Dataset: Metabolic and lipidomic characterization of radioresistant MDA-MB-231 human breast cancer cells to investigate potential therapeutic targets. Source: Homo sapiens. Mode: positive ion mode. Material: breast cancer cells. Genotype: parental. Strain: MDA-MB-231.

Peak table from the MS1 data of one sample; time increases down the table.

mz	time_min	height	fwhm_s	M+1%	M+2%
564.0	0.90	2.1e4	7	-	-
896.5	0.90	2.0e4	15	84	-
747.5	0.90	1.8e4	5	-	-
616.2	0.90	1.7e4	3	-	-
592.6	0.90	2.8e4	4	-	-
730.5	0.90	1.8e4	7	-	-
677.1	0.90	1.7e4	2	-	-
628.4	0.90	1.7e4	8	-	-
782.6	0.91	3.0e4	2	-	-
706.7	0.91	2.0e4	4	-	-
750.3	0.91	1.8e4	3	-	-
1027.5	0.91	1.8e4	2	-	-
744.6	0.91	1.7e4	2	64	-
585.3	0.91	2.3e4	3	-	-
768.5	0.91	2.2e4	5	-	-
824.7	0.91	2.0e4	8	-	-
642.3	0.91	1.8e4	10	-	-
810.5	0.91	2.5e4	8	-	-
704.6	0.91	2.3e4	6	-	-
791.1	0.91	2.3e4	10	-	-
1070.2	0.91	2.1e4	5	88	-
640.7	0.91	2.0e4	8	-	-
807.5	0.91	1.7e4	2	-	-
823.1	0.91	2.5e4	3	-	-
798.5	0.91	2.0e4	4	-	-
1014.9	0.91	1.7e4	2	-	-
749.7	0.91	1.7e4	1	70	-
762.5	0.91	3.1e4	2	-	-
612.8	0.91	2.4e4	8	-	-
671.1	0.91	2.0e4	1	-	-
614.6	0.91	1.9e4	1	-	-
758.1	0.92	2.9e4	3	-	-
798.9	0.92	2.4e4	2	-	-
762.9	0.92	2.3e4	1	-	-
896.5	0.92	1.9e4	4	-	-
705.5	0.92	1.9e4	3	-	-
680.2	0.92	1.8e4	5	-	-
1070.9	0.92	1.8e4	1	75	-
986.9	0.92	1.7e4	3	-	-
831.2	0.92	1.7e4	1	-	-
625.2	0.92	2.6e4	10	-	-
579.3	0.92	2.4e4	6	-	-
576.2	0.92	2.3e4	4	-	-
814.6	0.92	2.3e4	9	-	-
1098.8	0.92	1.8e4	1	-	-
578.6	0.92	3.2e4	11	-	-
821.0	0.92	2.6e4	3	-	-
746.2	0.92	2.4e4	3	-	-
806.5	0.92	2.0e4	5	-	-
625.6	0.92	1.8e4	5	-	-
814.5	0.92	1.8e4	4	-	-
782.1	0.92	1.8e4	4	-	-
600.9	0.92	1.7e4	2	-	-
796.2	0.92	2.2e4	10	-	-
825.6	0.92	1.9e4	7	-	-
1039.5	0.92	1.8e4	10	-	-
615.8	0.92	1.7e4	4	-	-
818.1	0.92	3.3e4	5	-	-
799.7	0.92	2.9e4	7	-	-
1095.4	0.92	2.1e4	1	-	-
797.7	0.92	1.9e4	5	-	-
769.5	0.92	1.8e4	3	-	-
807.0	0.93	1.8e4	1	-	-
622.7	0.93	1.7e4	4	-	-
775.7	0.93	1.7e4	1	-	-
734.5	0.93	3.2e4	5	-	-
782.5	0.93	3.3e4	3	-	-
718.5	0.93	3.0e4	4	-	-
790.2	0.93	2.9e4	2	-	-
808.6	0.93	2.5e4	6	-	-
748.5	0.93	2.3e4	5	-	-
794.6	0.93	2.1e4	6	-	-
776.2	0.93	2.0e4	12	-	-
590.8	0.93	2.0e4	9	-	-
1044.1	0.93	1.9e4	5	-	-
1056.0	0.93	1.7e4	1	-	-
1009.2	0.93	3.3e4	4	-	-
611.7	0.93	2.9e4	9	-	-
774.8	0.93	2.4e4	14	-	-
614.9	0.93	2.5e4	7	-	-
686.9	0.93	2.0e4	2	-	-
1043.2	0.93	1.8e4	2	-	-
1037.1	0.93	1.7e4	3	88	-
812.4	0.93	1.7e4	2	65	-
609.9	0.94	3.5e4	6	-	-
792.5	0.94	2.8e4	2	-	-
784.2	0.94	2.2e4	3	-	-
580.2	0.94	1.7e4	9	-	-
611.5	0.94	2.9e4	3	-	-
596.8	0.94	2.2e4	2	-	-
591.6	0.94	2.1e4	1	-	-
805.6	0.94	2.1e4	2	-	-
533.2	0.94	1.9e4	4	-	-
598.5	0.94	1.9e4	9	-	-
1045.1	0.94	1.9e4	2	-	-
744.5	0.94	1.8e4	3	-	-
565.3	0.94	1.7e4	1	-	-
627.0	0.94	3.2e4	9	-	-
595.9	0.94	3.0e4	10	-	-
624.0	0.94	2.5e4	4	-	-
